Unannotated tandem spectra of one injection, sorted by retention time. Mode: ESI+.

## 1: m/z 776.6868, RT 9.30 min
88.1133; 87 | 184.0734; 36 | 185.0744; 8 | 355.0602; 11 | 355.0801; 17 | 386.3000; 6 | 432.3575; 31 | 446.2163; 26 | 476.3796; 20 | 478.4048; 33 | 503.3689; 7 | 523.4763; 21 | 574.4870; 65 | 577.4957; 15 | 577.5262; 15 | 716.4426; 24 | 716.4648; 95 | 758.5657; 33 | 758.6044; 37 | 758.6485; 17 | 759.5977; 100 | 759.6420; 8

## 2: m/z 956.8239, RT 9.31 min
88.1148; 6 | 203.1749; 1 | 301.2086; 1 | 337.2755; 1 | 427.3452; 1 | 429.3716; 17 | 430.3832; 1 | 445.3633; 5 | 446.3884; 1 | 575.4981; 2 | 577.5120; 5 | 603.5276; 4 | 603.5524; 4 | 611.4487; 3 | 645.4816; 7 | 647.4788; 2 | 647.5026; 6 | 649.5180; 5 | 655.5065; 1 | 659.4510; 1 | 671.5110; 2 | 896.3615; 3 | 896.5560; 8 | 905.7537; 1 | 921.7443; 4 | 939.6949; 3 | 939.7461; 10 | 956.8146; 100

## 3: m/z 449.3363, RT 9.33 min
59.0636; 100 | 345.0331; 4 | 449.3337; 85

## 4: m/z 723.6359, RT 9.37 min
59.0639; 13 | 88.1127; 3 | 344.9035; 1 | 663.4514; 2 | 688.6419; 6 | 706.5051; 4 | 706.6014; 4 | 723.6336; 100

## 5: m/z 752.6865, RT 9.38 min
59.0651; 3 | 88.1127; 35 | 89.1169; 3 | 361.2650; 2 | 367.3380; 3 | 369.3406; 5 | 455.4000; 3 | 536.2911; 3 | 611.5347; 4 | 734.6140; 6 | 735.5178; 2 | 752.6860; 100

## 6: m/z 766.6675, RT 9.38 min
88.1135; 12 | 89.0601; 2 | 102.1290; 8 | 103.1369; 1 | 165.0943; 1 | 184.0712; 4 | 537.4840; 4 | 600.4950; 7 | 619.5034; 7 | 625.5075; 1 | 690.5784; 5 | 749.5220; 3 | 766.6696; 100

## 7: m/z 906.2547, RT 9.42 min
207.0341; 1 | 221.0834; 3 | 266.9933; 1 | 281.0511; 3 | 285.0082; 1 | 299.0627; 1 | 341.0197; 5 | 355.0689; 13 | 359.0275; 1 | 369.1308; 1 | 400.9826; 1 | 415.0283; 1 | 415.0507; 1 | 429.0857; 18 | 474.9991; 1 | 503.1088; 2 | 577.1340; 1 | 577.5131; 1 | 578.5276; 1 | 632.5072; 1 | 869.7018; 2 | 889.2488; 1 | 893.7121; 2 | 903.2927; 1 | 906.2549; 100

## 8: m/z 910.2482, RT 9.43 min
223.0765; 5 | 255.1777; 3 | 337.2731; 5 | 355.0742; 5 | 356.0699; 5 | 357.0611; 3 | 429.0767; 5 | 430.0933; 5 | 431.0832; 12 | 432.0838; 6 | 576.5198; 3 | 577.5197; 6 | 578.5141; 5 | 578.5377; 7 | 592.5052; 3 | 597.4780; 9 | 598.4952; 25 | 599.5021; 18 | 600.5044; 39 | 600.5322; 9 | 601.5152; 9 | 602.5126; 15 | 602.5367; 9 | 614.4725; 4 | 622.4877; 5 | 623.4962; 4 | 892.7016; 16 | 910.2540; 100

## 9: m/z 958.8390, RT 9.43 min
88.1131; 9 | 337.2742; 2 | 605.5520; 2 | 613.4847; 11 | 623.4941; 8 | 637.4832; 2 | 647.4968; 100 | 649.5107; 6 | 661.4823; 2 | 839.4817; 2 | 941.7111; 17 | 958.8303; 88

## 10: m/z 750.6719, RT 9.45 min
88.1134; 25 | 451.3776; 1 | 453.3900; 2 | 465.3930; 1 | 477.3935; 2 | 479.4113; 1 | 491.4079; 1 | 505.4241; 1 | 507.4311; 1 | 535.4698; 1 | 561.4791; 1 | 575.4996; 2 | 748.2181; 1 | 748.2640; 1 | 750.6717; 100

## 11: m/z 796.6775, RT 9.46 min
88.1131; 3 | 102.1305; 4 | 184.0722; 10 | 197.0819; 9 | 518.4600; 5 | 549.4852; 4 | 620.5118; 100 | 700.4954; 3 | 707.6160; 18 | 707.6780; 3 | 737.5454; 10 | 745.4949; 2 | 745.5084; 4 | 747.4789; 3 | 747.4962; 2 | 794.0712; 2

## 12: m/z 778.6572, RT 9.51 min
193.0134; 3 | 209.0102; 3 | 221.0465; 11 | 225.0073; 2 | 237.0412; 8 | 239.0581; 5 | 449.2554; 2 | 461.2821; 2 | 461.3030; 2 | 473.3306; 18 | 479.3080; 6 | 489.3180; 7 | 491.3402; 19 | 495.2982; 2 | 561.4846; 2 | 563.4741; 2 | 725.6069; 7 | 731.5835; 6 | 743.6133; 86 | 760.6550; 8 | 761.6230; 20 | 778.6536; 100

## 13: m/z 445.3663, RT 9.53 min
139.0742; 9 | 165.0523; 5 | 165.0886; 5 | 177.0952; 5 | 219.1354; 17 | 221.1089; 12 | 296.9956; 33 | 307.3013; 34 | 385.3421; 15 | 417.3662; 24 | 417.3784; 8 | 427.3590; 24 | 445.3603; 100

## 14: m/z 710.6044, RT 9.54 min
177.0924; 2 | 311.1643; 10 | 353.2024; 2 | 413.3810; 5 | 521.3972; 7 | 575.4305; 8 | 575.4476; 7 | 577.4567; 34 | 633.5223; 100 | 675.6212; 6 | 675.6611; 3

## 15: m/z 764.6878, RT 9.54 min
102.1277; 13 | 183.1734; 2 | 465.3907; 39 | 467.4064; 46 | 491.4063; 11 | 493.4240; 68 | 519.4421; 57 | 521.4548; 37 | 545.6921; 3 | 547.4683; 100 | 549.4736; 4 | 549.4918; 5 | 575.4995; 30 | 577.5063; 3 | 579.5335; 30 | 603.5314; 3 | 747.6347; 5

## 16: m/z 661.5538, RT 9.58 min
293.2085; 14 | 369.3505; 2 | 661.5477; 100

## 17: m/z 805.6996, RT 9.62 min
59.0630; 12 | 184.0704; 3 | 219.1409; 3 | 413.2604; 6 | 414.2622; 4 | 414.2887; 2 | 415.2174; 7 | 415.2846; 3 | 507.4353; 3 | 524.5397; 2 | 532.4051; 3 | 549.4840; 1 | 552.4985; 6 | 578.5175; 1 | 578.5464; 1 | 718.5575; 1 | 745.5756; 2 | 746.4980; 1 | 769.6385; 13 | 769.6745; 2 | 788.6527; 5 | 805.6961; 100

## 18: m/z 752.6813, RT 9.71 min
88.1125; 12 | 453.3924; 13 | 465.3832; 3 | 465.4262; 1 | 467.4070; 5 | 479.4066; 20 | 481.4206; 7 | 493.4204; 10 | 495.4369; 3 | 507.4344; 5 | 507.4554; 2 | 509.4546; 4 | 521.4553; 2 | 523.4705; 1 | 535.4734; 8 | 537.4786; 3 | 537.4964; 1 | 549.4783; 4 | 551.4944; 2 | 563.4989; 5 | 577.5178; 7 | 591.5488; 2 | 611.5375; 1 | 735.4877; 1 | 735.5402; 2 | 735.5919; 1 | 735.6512; 1 | 752.6763; 100

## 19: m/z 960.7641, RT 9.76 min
88.1131; 18 | 339.2934; 8 | 575.5170; 17 | 597.4829; 7 | 601.5137; 24 | 615.4893; 9 | 623.4760; 5 | 625.5252; 5 | 632.4733; 5 | 647.5007; 28 | 649.5222; 100 | 651.5169; 12 | 651.5429; 8 | 661.4933; 9 | 673.5188; 7 | 687.4221; 5 | 840.7379; 15 | 900.6317; 8 | 900.6736; 10 | 900.7258; 6 | 925.6835; 6 | 925.7209; 10 | 925.7322; 8 | 925.7814; 15 | 943.6217; 15 | 943.7166; 9 | 943.7540; 45 | 943.8110; 25

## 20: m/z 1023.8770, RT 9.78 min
184.0735; 12 | 367.1986; 1 | 430.3718; 1 | 445.3672; 7 | 488.4280; 3 | 489.4024; 1 | 503.4223; 1 | 597.4864; 1 | 647.5204; 1 | 767.6454; 2 | 832.6833; 1 | 841.6723; 2 | 842.7103; 5 | 847.6740; 2 | 872.6932; 1 | 901.7142; 4 | 902.7248; 25 | 920.7456; 1 | 922.7509; 1 | 928.4542; 1 | 941.6913; 1 | 941.7256; 1 | 963.5734; 1 | 963.6686; 1 | 1006.7813; 1 | 1006.8126; 1 | 1020.4813; 1 | 1023.8699; 100

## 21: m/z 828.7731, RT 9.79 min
264.2710; 17 | 299.2573; 10 | 495.4355; 9 | 507.4341; 23 | 509.4517; 40 | 529.4282; 20 | 530.5272; 21 | 531.4322; 19 | 555.4221; 12 | 555.4553; 23 | 561.4821; 74 | 563.5073; 23 | 569.4493; 18 | 569.4669; 10 | 571.4731; 35 | 573.4855; 97 | 575.4984; 48 | 587.5009; 14 | 589.5098; 28 | 599.4905; 18 | 627.5311; 9 | 769.4875; 10 | 793.6653; 21 | 810.5954; 35 | 810.7623; 100 | 811.6522; 17 | 811.6851; 49 | 828.7626; 52

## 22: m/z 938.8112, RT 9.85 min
88.1131; 18 | 577.5161; 5 | 599.4945; 1 | 601.5130; 3 | 613.4755; 1 | 623.5001; 1 | 625.5087; 2 | 626.5319; 1 | 627.5283; 18 | 629.5445; 2 | 650.5217; 1 | 651.5291; 1 | 861.7040; 1 | 921.7394; 5 | 935.7800; 1 | 938.8037; 100

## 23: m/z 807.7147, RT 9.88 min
58.9088; 1 | 59.0626; 10 | 124.9975; 1 | 184.0731; 12 | 185.0768; 2 | 507.4231; 1 | 507.4430; 1 | 509.4527; 1 | 510.4463; 1 | 522.4510; 4 | 534.4378; 7 | 547.4651; 2 | 548.4685; 1 | 550.4982; 1 | 551.4896; 2 | 563.4999; 2 | 577.4891; 1 | 577.5103; 3 | 578.4949; 1 | 578.5097; 2 | 606.5340; 2 | 624.5131; 2 | 747.4366; 1 | 748.4883; 1 | 748.5733; 1 | 789.7725; 4 | 797.6686; 10 | 807.7110; 100

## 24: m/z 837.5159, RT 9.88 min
88.1130; 4 | 239.2363; 1 | 313.2755; 2 | 415.0416; 2 | 429.3694; 4 | 445.4751; 1 | 463.4870; 7 | 524.4641; 3 | 545.4616; 2 | 549.4683; 3 | 549.4881; 3 | 549.5140; 4 | 550.4899; 2 | 551.4902; 7 | 551.5104; 8 | 552.4947; 6 | 563.4589; 2 | 563.5384; 2 | 575.4982; 1 | 577.4857; 2 | 577.5223; 9 | 578.5138; 2 | 837.5156; 100

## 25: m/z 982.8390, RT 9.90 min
88.1135; 7 | 291.2298; 1 | 292.2348; 1 | 348.2587; 1 | 391.2731; 1 | 428.3642; 1 | 429.3655; 6 | 430.3756; 1 | 445.3760; 4 | 487.3623; 1 | 487.4077; 2 | 505.4779; 1 | 601.5206; 1 | 635.5004; 1 | 637.5000; 2 | 656.4919; 2 | 657.5015; 2 | 823.6888; 3 | 824.6788; 7 | 897.6900; 3 | 897.7029; 1 | 897.7289; 1 | 900.7089; 15 | 902.6091; 1 | 924.6895; 6 | 965.7280; 22 | 965.8121; 4 | 982.8304; 100

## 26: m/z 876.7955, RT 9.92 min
88.1108; 1 | 100.1136; 1 | 102.1285; 39 | 184.0740; 2 | 431.3524; 1 | 547.4782; 2 | 549.4783; 5 | 551.4955; 1 | 563.5027; 1 | 564.4970; 1 | 565.5123; 2 | 575.4949; 5 | 577.4085; 1 | 577.5142; 3 | 589.5215; 1 | 601.5129; 2 | 603.4355; 1 | 603.5342; 4 | 789.6146; 6 | 841.6942; 1 | 858.7437; 1 | 859.6829; 12 | 859.7309; 3 | 873.9509; 1 | 876.7896; 100

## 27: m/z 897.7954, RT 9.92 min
262.2225; 5 | 575.4888; 4 | 596.4690; 6 | 597.4775; 21 | 598.4869; 54 | 599.4927; 89 | 600.4980; 100 | 601.5049; 53 | 602.5100; 47 | 603.5244; 9 | 604.5247; 5 | 782.6322; 5 | 810.5934; 8 | 862.7188; 11 | 879.7245; 4 | 880.7323; 94 | 894.8610; 5

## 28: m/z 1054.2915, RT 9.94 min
184.0724; 3 | 207.0293; 1 | 221.0838; 3 | 225.0412; 1 | 239.0993; 1 | 267.0002; 1 | 281.0507; 5 | 295.1017; 2 | 299.0628; 2 | 341.0191; 2 | 355.0692; 13 | 369.1270; 2 | 400.9868; 1 | 415.0340; 2 | 429.0880; 7 | 445.3663; 1 | 489.0540; 1 | 503.1038; 5 | 577.1179; 3 | 799.1808; 1 | 1037.2755; 2 | 1037.3134; 1 | 1054.2932; 100

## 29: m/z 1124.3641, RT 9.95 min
88.1131; 22 | 173.0502; 1 | 184.0748; 2 | 950.7308; 2 | 1106.9148; 4 | 1106.9827; 6 | 1124.3771; 100

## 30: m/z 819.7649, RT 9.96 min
261.2212; 2 | 263.2367; 4 | 519.4393; 31 | 520.4432; 50 | 521.4550; 63 | 522.4581; 100 | 523.4707; 13 | 524.4736; 23 | 545.4548; 30 | 546.4580; 58 | 547.4705; 30 | 548.4736; 60 | 549.4847; 7 | 550.4891; 14 | 573.4856; 32 | 574.4890; 71 | 575.5012; 17 | 576.5042; 40 | 578.5226; 3 | 601.5164; 20 | 602.5200; 56 | 603.5337; 2 | 604.5317; 8 | 784.6865; 6 | 802.6964; 31 | 817.0874; 5

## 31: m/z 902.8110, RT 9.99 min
60.0836; 1 | 74.0981; 1 | 88.1123; 2 | 102.1286; 37 | 184.0747; 1 | 251.1791; 1 | 456.3847; 1 | 573.4734; 1 | 573.5013; 1 | 575.4997; 7 | 577.5089; 4 | 590.5215; 1 | 592.5303; 1 | 593.5225; 1 | 593.5471; 1 | 599.5002; 2 | 601.5148; 6 | 603.5298; 1 | 605.4577; 1 | 629.4426; 1 | 815.7006; 1 | 842.7083; 1 | 884.8312; 2 | 885.6953; 32 | 885.7723; 1 | 899.8403; 2 | 902.8068; 100

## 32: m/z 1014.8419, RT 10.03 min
88.1129; 13 | 339.2891; 1 | 352.3530; 1 | 445.3579; 1 | 547.4733; 1 | 599.4918; 2 | 599.5140; 1 | 623.5005; 3 | 625.5141; 13 | 647.4856; 1 | 649.5062; 2 | 693.5337; 1 | 741.5250; 1 | 850.6970; 1 | 937.7423; 1 | 952.7103; 1 | 953.7039; 2 | 954.6358; 1 | 954.7023; 19 | 955.6652; 1 | 970.6463; 2 | 979.8154; 1 | 996.6649; 4 | 997.6665; 4 | 997.7532; 1 | 997.7833; 2 | 1011.5808; 1 | 1014.8336; 100

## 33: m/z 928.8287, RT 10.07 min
74.0977; 2 | 88.1133; 8 | 102.1288; 25 | 577.5161; 3 | 599.5001; 2 | 601.5182; 2 | 603.4835; 1 | 603.5306; 7 | 611.2672; 1 | 625.5089; 1 | 631.4924; 1 | 648.6219; 1 | 761.5158; 1 | 817.4866; 1 | 831.5314; 2 | 835.5134; 1 | 835.5353; 1 | 847.5521; 1 | 849.5384; 1 | 863.5843; 1 | 893.6010; 2 | 893.6362; 2 | 910.8423; 1 | 911.7058; 7 | 911.7346; 4 | 911.7715; 1 | 925.7582; 1 | 928.8209; 100

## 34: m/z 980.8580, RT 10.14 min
60.0847; 1 | 88.1140; 1 | 102.1285; 37 | 291.2291; 2 | 347.2552; 1 | 429.3705; 1 | 430.3796; 2 | 445.3666; 2 | 503.4540; 1 | 655.4932; 3 | 945.7862; 1 | 963.7216; 26 | 980.8533; 100

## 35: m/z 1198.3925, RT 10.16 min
88.1122; 92 | 352.3590; 41 | 429.3750; 29 | 846.7403; 8 | 871.7123; 34 | 1162.9525; 58 | 1163.0001; 100 | 1163.0459; 19 | 1181.0172; 29

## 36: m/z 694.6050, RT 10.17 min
153.0929; 4 | 265.2483; 3 | 471.3875; 3 | 579.5324; 100 | 677.5783; 4

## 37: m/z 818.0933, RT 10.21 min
252.2738; 15 | 516.5085; 2 | 518.5251; 100 | 520.4781; 8 | 544.5403; 2 | 546.5569; 3 | 600.5031; 5 | 600.6068; 2 | 800.7551; 11

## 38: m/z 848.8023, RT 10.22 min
263.2362; 3 | 264.2402; 2 | 313.2718; 2 | 547.4686; 14 | 548.4730; 39 | 549.4796; 65 | 550.4882; 77 | 551.4918; 83 | 552.5038; 11 | 553.5076; 10 | 573.4841; 23 | 574.4885; 72 | 575.4937; 100 | 576.5036; 57 | 577.5078; 68 | 578.5208; 6 | 579.5209; 8 | 601.5203; 9 | 602.5208; 31 | 603.5242; 39 | 604.5339; 2 | 605.5361; 3 | 813.7201; 5 | 831.7288; 28 | 846.0278; 5

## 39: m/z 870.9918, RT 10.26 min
133.1021; 5 | 233.1904; 16 | 267.2079; 6 | 285.2268; 12 | 311.2550; 10 | 313.2747; 23 | 523.4677; 49 | 549.4828; 46 | 551.4984; 100 | 571.4739; 34 | 573.4816; 59 | 575.4977; 47 | 577.5175; 23 | 597.4836; 97 | 599.5055; 36 | 601.5104; 26 | 603.5314; 53 | 605.5491; 5 | 605.5693; 5 | 625.5074; 8 | 625.5267; 8 | 782.5602; 7 | 783.5634; 12 | 783.6183; 9 | 835.7035; 9 | 853.7191; 88 | 867.9561; 5

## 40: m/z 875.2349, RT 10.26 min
263.2359; 3 | 264.2386; 3 | 573.4848; 5 | 574.4874; 17 | 575.4969; 44 | 576.5037; 91 | 577.5067; 100 | 578.5179; 10 | 579.5234; 12 | 599.5008; 15 | 600.5037; 59 | 601.5074; 74 | 602.5183; 11 | 603.5226; 13 | 839.7365; 6 | 857.7457; 48 | 871.9669; 2

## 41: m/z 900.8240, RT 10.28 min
263.2354; 3 | 264.2396; 3 | 265.2498; 2 | 339.2867; 2 | 575.4977; 2 | 576.5039; 4 | 577.5069; 4 | 599.5003; 25 | 600.5041; 73 | 601.5093; 97 | 602.5189; 95 | 603.5222; 100 | 604.5343; 12 | 605.5371; 13 | 626.5179; 4 | 627.5228; 5 | 865.7504; 8 | 882.7587; 4 | 883.7614; 77 | 897.8934; 4

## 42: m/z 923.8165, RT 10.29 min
265.2522; 2 | 293.2259; 3 | 311.2370; 6 | 312.2404; 4 | 313.2654; 7 | 314.2708; 4 | 337.2751; 2 | 339.2894; 5 | 340.2935; 3 | 575.5014; 33 | 576.5052; 49 | 577.5177; 67 | 578.5207; 100 | 601.5159; 15 | 602.5208; 23 | 603.5327; 9 | 604.5363; 16 | 622.4899; 4 | 623.5012; 18 | 624.5050; 34 | 625.5165; 8 | 626.5191; 17 | 628.5363; 2 | 649.5170; 19 | 650.5207; 44 | 888.7485; 4 | 906.7590; 45 | 920.8115; 5

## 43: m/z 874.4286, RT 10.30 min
261.2209; 3 | 263.2356; 3 | 313.2726; 2 | 573.4841; 15 | 574.4883; 30 | 575.4998; 51 | 576.5040; 100 | 577.5126; 20 | 578.5192; 26 | 579.5212; 2 | 599.5004; 34 | 600.5043; 80 | 601.5113; 14 | 602.5179; 17 | 603.5264; 2 | 604.5340; 2 | 838.7284; 5 | 856.7421; 36 | 857.7441; 5

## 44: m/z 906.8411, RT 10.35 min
60.0835; 1 | 102.1291; 52 | 577.5162; 3 | 578.5231; 2 | 906.8430; 100

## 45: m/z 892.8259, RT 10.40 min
59.0626; 1 | 88.1134; 26 | 575.4956; 1 | 576.4937; 1 | 577.5154; 11 | 579.5328; 6 | 587.5038; 2 | 589.5056; 1 | 589.5291; 1 | 591.5319; 1 | 601.5402; 2 | 605.5439; 4 | 607.5574; 1 | 612.6075; 1 | 619.5295; 1 | 827.6662; 1 | 845.6654; 1 | 857.7065; 4 | 875.7657; 3 | 892.8188; 100

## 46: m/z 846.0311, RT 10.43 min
184.0762; 14 | 252.2802; 3 | 369.3463; 19 | 546.5512; 20 | 548.5099; 5 | 548.5781; 11 | 758.5659; 100 | 828.8079; 35

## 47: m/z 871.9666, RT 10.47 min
252.2668; 16 | 572.5634; 49 | 572.5873; 16 | 574.4700; 8 | 574.4937; 8 | 574.5867; 88 | 574.6051; 25 | 575.4886; 25 | 577.5065; 33 | 598.4773; 17 | 599.4928; 17 | 601.5264; 34 | 784.5648; 27 | 784.5894; 96 | 854.7341; 75 | 854.8307; 100

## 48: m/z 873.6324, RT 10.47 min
263.2362; 3 | 339.2786; 3 | 573.4708; 4 | 573.4911; 9 | 574.4847; 12 | 575.4999; 91 | 576.5134; 26 | 577.5052; 36 | 577.5275; 43 | 599.4883; 3 | 600.4931; 9 | 600.5230; 4 | 601.5192; 100 | 603.5381; 26 | 786.5831; 15 | 786.6306; 9 | 856.7302; 20 | 857.7405; 18 | 857.7777; 15

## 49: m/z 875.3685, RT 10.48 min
263.2361; 4 | 265.2521; 2 | 313.2725; 2 | 573.4845; 2 | 575.4988; 93 | 576.5046; 6 | 577.5137; 82 | 578.5206; 5 | 601.5139; 100 | 602.5215; 6 | 603.5292; 10 | 839.7448; 2 | 857.7536; 12

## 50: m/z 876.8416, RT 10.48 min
263.2367; 3 | 264.2396; 3 | 265.2501; 3 | 574.4846; 2 | 575.4999; 33 | 576.5042; 87 | 577.5085; 100 | 578.5188; 78 | 579.5223; 79 | 601.5168; 29 | 602.5193; 92 | 603.5229; 99 | 604.5336; 8 | 605.5372; 10 | 841.7482; 5 | 859.7606; 25 | 873.9689; 3

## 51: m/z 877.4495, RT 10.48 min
263.2363; 2 | 264.2412; 2 | 265.2473; 2 | 574.4838; 2 | 575.4969; 25 | 576.5038; 73 | 577.5081; 100 | 578.5186; 73 | 579.5231; 73 | 580.5279; 5 | 601.5160; 20 | 602.5194; 78 | 603.5231; 98 | 604.5317; 10 | 605.5372; 8 | 841.7503; 3 | 859.7609; 19

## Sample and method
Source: Homo sapiens
Time: visit 3
Material: plasma
Clinical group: metabolic syndrome
Title: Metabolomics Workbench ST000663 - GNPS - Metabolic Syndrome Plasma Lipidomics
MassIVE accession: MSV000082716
